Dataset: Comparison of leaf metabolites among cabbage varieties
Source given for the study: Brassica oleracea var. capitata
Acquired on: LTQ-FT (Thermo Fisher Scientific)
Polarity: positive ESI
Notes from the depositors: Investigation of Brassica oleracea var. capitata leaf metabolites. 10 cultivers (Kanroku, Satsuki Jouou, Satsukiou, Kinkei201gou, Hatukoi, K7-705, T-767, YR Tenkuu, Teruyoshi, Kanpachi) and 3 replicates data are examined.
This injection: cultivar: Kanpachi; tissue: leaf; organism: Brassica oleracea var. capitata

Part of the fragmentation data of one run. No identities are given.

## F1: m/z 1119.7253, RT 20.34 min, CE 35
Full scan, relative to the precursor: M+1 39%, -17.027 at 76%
570.189 560, 584.062 484, 893.609 246, 912.678 189, 921.377 1000, 1039.279 443, 1098.462 988.

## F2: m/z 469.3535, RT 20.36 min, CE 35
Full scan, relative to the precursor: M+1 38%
178.943 114, 247.189 145, 256.007 221, 307.208 206, 321.233 177, 322.914 351, 327.136 156, 329.948 240, 334.887 184, 340.156 304, 347.170 242, 352.211 139, 378.710 206, 393.877 171, 410.047 271, 413.205 202, 423.120 517, 424.090 124, 424.868 232, 433.222 264, 440.898 319, 442.166 298, 445.141 129, 451.181 1000, 452.052 476, 454.009 181, 457.182 565, 460.526 264.

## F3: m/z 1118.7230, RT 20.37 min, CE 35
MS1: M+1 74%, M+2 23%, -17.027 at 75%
547.807 658, 597.222 330, 1047.713 1000, 1072.863 896.

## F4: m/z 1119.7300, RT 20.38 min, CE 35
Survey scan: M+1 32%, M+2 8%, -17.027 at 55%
498.493 98, 618.854 523, 945.166 135, 1063.064 373, 1101.908 1000.

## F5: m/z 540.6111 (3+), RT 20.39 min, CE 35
303.118 204, 312.510 228, 326.272 997, 327.214 463, 374.380 654, 378.173 211, 397.212 234, 400.980 736, 401.594 312, 411.411 154, 419.478 223, 421.123 288, 429.756 314, 456.897 223, 464.454 142, 466.888 627, 471.993 191, 481.973 430, 493.535 303, 496.158 1000, 497.957 173, 507.906 779, 522.271 323, 523.539 311, 525.838 174, 533.516 365, 659.473 456, 868.424 773.

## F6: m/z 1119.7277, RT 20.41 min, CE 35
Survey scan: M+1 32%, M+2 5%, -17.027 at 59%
417.131 135, 470.151 277, 700.553 695, 768.035 1000, 775.852 748, 828.242 687, 860.080 407, 872.312 773, 990.304 784.

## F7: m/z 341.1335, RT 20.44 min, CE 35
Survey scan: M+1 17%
145.101 45, 149.196 24, 162.127 177, 164.163 21, 171.105 21, 186.952 38, 189.243 16, 207.092 30, 208.866 20, 212.161 218, 224.283 40, 251.064 15, 260.173 46, 265.089 26, 274.086 47, 277.139 44, 284.736 39, 295.008 16, 300.155 98, 304.997 62, 305.852 92, 309.189 71, 313.189 53, 314.153 37, 323.251 1000, 323.941 446, 325.015 237, 326.101 25.

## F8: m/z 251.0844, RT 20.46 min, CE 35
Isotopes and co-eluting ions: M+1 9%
106.934 11, 117.098 299, 133.912 60, 135.156 17, 145.159 25, 148.094 81, 163.064 27, 164.193 108, 166.080 16, 169.124 26, 175.075 252, 176.013 17, 177.017 141, 190.160 55, 191.218 22, 195.129 176, 205.202 263, 207.176 28, 209.252 180, 210.012 422, 212.258 45, 223.232 19, 226.050 35, 227.882 44, 233.092 1000, 235.040 396.

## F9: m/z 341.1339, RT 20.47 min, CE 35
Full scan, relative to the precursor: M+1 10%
137.132 35, 162.172 187, 187.084 23, 205.130 31, 209.964 61, 211.798 92, 243.216 25, 263.056 26, 266.154 43, 273.977 31, 276.027 21, 277.234 36, 279.081 59, 280.883 26, 288.806 21, 292.316 26, 295.115 66, 297.164 82, 299.247 38, 302.847 41, 306.059 20, 307.931 51, 309.365 68, 312.663 22, 323.345 1000, 324.229 37, 325.104 185, 326.340 23.

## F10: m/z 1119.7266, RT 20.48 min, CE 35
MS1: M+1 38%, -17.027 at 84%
747.565 159, 761.488 259, 957.680 1000.

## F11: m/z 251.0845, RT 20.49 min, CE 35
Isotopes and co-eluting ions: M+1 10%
117.010 17, 130.117 1000, 205.030 14, 210.142 16, 232.890 14, 234.879 11.

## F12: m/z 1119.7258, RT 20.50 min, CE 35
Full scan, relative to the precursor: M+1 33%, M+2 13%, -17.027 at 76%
859.728 462, 943.077 213, 990.458 176, 1020.511 151, 1052.790 1000, 1072.723 235.

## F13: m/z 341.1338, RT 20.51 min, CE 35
111.140 69, 141.081 29, 149.096 60, 162.103 208, 187.151 99, 195.121 98, 212.093 285, 228.142 62, 254.181 161, 256.006 74, 263.138 59, 266.045 67, 271.140 127, 279.004 223, 280.931 80, 284.231 72, 296.082 57, 296.976 40, 298.932 81, 300.116 355, 313.166 60, 314.080 40, 322.211 97, 323.275 1000, 324.089 816, 325.110 346, 326.127 87, 332.056 221.

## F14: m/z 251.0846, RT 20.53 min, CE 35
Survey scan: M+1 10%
86.104 109, 116.998 33, 130.157 1000, 133.162 14, 134.928 14, 145.131 12, 162.172 13, 175.078 35, 193.069 10, 205.092 65, 207.199 14, 209.265 24, 210.027 86, 222.985 41, 232.000 13, 233.059 149, 235.048 48.

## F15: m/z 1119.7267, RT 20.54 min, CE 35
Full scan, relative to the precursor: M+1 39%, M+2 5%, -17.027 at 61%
414.269 235, 640.285 145, 1064.238 360, 1088.165 913, 1089.411 1000.

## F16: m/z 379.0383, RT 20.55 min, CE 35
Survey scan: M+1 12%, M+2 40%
310.081 412, 310.947 1000.

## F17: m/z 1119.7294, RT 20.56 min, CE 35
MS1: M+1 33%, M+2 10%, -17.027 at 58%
828.561 117, 990.359 52, 992.024 72, 997.056 1000, 1018.504 347, 1040.553 522, 1069.229 173, 1075.665 185, 1101.500 170.

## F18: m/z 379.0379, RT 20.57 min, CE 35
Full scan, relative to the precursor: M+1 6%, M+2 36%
310.045 392, 310.946 1000.

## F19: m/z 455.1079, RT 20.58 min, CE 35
158.137 12, 162.081 28, 179.083 106, 181.962 24, 199.131 12, 206.111 46, 221.096 39, 223.150 41, 251.030 58, 256.207 19, 274.138 12, 292.200 81, 308.200 34, 309.096 304, 326.057 1000, 380.119 171, 437.156 31.

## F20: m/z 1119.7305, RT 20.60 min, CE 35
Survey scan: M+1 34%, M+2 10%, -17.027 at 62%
409.132 46, 437.120 33, 553.204 151, 780.184 73, 816.457 155, 863.630 160, 957.399 55, 968.412 301, 987.886 216, 1021.573 90, 1072.668 174, 1089.256 1000, 1089.983 65, 1091.681 208, 1103.101 510.

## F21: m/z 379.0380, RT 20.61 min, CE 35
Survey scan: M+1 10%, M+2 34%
309.978 297, 310.969 1000.

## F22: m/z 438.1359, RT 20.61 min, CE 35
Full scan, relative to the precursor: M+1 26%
203.179 16, 206.121 14, 291.064 1000, 309.071 159, 363.209 102, 420.068 74.

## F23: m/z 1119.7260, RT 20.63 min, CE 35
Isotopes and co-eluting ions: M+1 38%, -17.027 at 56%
444.893 1000, 776.636 549, 946.418 508, 1101.271 286.

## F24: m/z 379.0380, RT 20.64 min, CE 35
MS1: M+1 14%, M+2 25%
310.025 343, 310.984 1000.

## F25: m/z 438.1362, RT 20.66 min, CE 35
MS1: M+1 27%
203.087 10, 206.167 16, 291.095 1000, 309.087 151, 363.161 98, 420.099 57.

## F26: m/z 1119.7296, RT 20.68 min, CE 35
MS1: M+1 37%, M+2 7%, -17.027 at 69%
396.332 197, 649.379 331, 870.188 382, 983.637 1000, 984.594 783, 1091.526 670, 1102.131 258.

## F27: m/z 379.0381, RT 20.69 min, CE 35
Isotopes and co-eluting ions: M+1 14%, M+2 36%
310.073 392, 310.963 1000.

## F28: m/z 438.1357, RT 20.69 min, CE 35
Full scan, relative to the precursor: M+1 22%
203.168 13, 291.067 1000, 309.019 153, 363.099 95, 420.115 91.

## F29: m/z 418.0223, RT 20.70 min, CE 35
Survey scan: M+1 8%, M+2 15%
210.108 17, 288.983 142, 339.057 1000, 343.023 11.

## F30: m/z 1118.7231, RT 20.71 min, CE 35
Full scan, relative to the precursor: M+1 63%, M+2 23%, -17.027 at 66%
400.449 116, 484.272 116, 624.497 213, 818.139 1000, 822.147 76, 834.398 964, 893.219 358, 894.301 810, 957.532 620, 968.319 238, 1074.254 390.

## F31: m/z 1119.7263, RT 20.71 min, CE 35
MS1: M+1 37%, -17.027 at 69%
508.441 487, 570.846 100, 759.189 305, 825.445 369, 894.372 379, 895.145 320, 899.728 324, 918.871 123, 920.398 1000, 1072.560 662, 1087.228 222, 1100.298 532.

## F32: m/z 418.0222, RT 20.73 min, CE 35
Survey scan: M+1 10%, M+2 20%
210.130 14, 288.936 136, 339.067 1000, 342.953 12.

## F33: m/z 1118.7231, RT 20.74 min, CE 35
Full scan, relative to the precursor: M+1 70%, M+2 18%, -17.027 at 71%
500.577 204, 888.364 51, 893.091 86, 894.115 1000, 895.115 98, 908.840 80, 966.205 80, 985.432 299, 1057.547 246, 1100.431 136.

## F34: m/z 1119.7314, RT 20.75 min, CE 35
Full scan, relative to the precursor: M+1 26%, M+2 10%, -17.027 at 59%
598.462 600, 609.203 846, 611.236 645, 813.315 646, 895.539 312, 1075.408 689, 1101.101 1000.

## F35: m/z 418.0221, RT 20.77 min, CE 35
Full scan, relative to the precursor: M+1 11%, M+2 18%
210.099 15, 288.958 129, 339.039 1000.

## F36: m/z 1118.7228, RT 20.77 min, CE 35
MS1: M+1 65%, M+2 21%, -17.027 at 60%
486.455 108, 862.301 75, 894.241 1000, 1017.192 78.

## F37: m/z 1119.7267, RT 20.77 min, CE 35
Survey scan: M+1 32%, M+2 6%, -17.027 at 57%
596.850 444, 623.250 483, 762.450 219, 784.976 1000, 892.722 319, 894.045 113, 895.131 786, 903.316 400, 1027.273 562, 1055.703 210, 1076.833 587, 1083.072 266, 1101.596 316.

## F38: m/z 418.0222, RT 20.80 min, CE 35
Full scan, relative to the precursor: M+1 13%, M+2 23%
210.043 15, 288.924 147, 339.009 1000, 342.888 12.

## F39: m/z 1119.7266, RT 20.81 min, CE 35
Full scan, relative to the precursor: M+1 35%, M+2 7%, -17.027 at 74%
610.229 343, 776.091 518, 809.502 232, 880.862 1000, 895.447 340, 971.737 260, 1050.627 212, 1055.629 339, 1075.859 298, 1087.351 709, 1091.451 108.

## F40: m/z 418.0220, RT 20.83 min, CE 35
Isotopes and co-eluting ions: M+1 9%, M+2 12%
209.928 19, 288.910 135, 339.072 1000.

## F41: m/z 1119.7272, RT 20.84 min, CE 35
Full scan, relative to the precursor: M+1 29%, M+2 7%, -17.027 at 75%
427.524 560, 620.149 487, 789.936 1000, 799.359 268, 892.339 315, 957.219 338, 1003.562 977, 1060.017 750, 1075.486 166, 1087.391 880, 1100.752 498.

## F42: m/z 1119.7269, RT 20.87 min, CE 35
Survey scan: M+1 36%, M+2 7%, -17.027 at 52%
784.626 488, 833.881 868, 839.923 645, 869.342 122, 895.409 264, 1021.044 195, 1087.008 202, 1088.392 1000, 1108.780 269.

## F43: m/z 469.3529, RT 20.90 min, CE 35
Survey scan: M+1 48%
221.204 177, 271.283 88, 297.718 165, 304.162 1000, 305.180 84, 308.214 77, 318.017 80, 322.197 180, 323.009 90, 337.259 106, 339.714 553, 340.383 325, 354.800 98, 368.255 131, 377.163 190, 385.853 142, 388.111 402, 394.103 260, 395.828 157, 398.700 118, 422.909 243, 428.966 133, 431.855 122, 446.458 114, 450.941 533, 452.122 356, 453.749 271, 460.174 109.

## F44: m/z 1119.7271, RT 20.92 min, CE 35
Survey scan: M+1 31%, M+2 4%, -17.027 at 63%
608.216 365, 666.433 341, 876.292 412, 956.829 319, 1008.921 140, 1048.946 289, 1059.529 1000.

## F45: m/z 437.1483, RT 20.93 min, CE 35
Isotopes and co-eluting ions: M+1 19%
130.101 12, 179.174 19, 308.083 1000.

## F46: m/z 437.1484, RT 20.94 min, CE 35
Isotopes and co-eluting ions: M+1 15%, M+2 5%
130.249 11, 179.201 17, 308.107 1000.

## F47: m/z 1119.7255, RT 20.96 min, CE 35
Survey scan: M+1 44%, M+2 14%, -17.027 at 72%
604.166 174, 877.339 734, 915.542 159, 954.550 851, 1061.591 734, 1092.065 273, 1099.047 285, 1101.939 271, 1102.702 1000.

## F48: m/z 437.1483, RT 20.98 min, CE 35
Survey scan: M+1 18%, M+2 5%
130.097 11, 179.145 15, 308.098 1000.

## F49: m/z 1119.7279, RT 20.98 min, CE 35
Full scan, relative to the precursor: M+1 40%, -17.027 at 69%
891.897 319, 933.295 332, 963.642 469, 1059.399 386, 1098.629 1000, 1100.854 138, 1103.388 85.

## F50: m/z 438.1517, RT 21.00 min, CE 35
179.072 26, 291.176 26, 308.149 863, 309.135 1000.

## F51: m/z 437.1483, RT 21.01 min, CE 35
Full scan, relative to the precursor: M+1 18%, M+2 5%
130.125 15, 179.145 16, 308.045 1000.
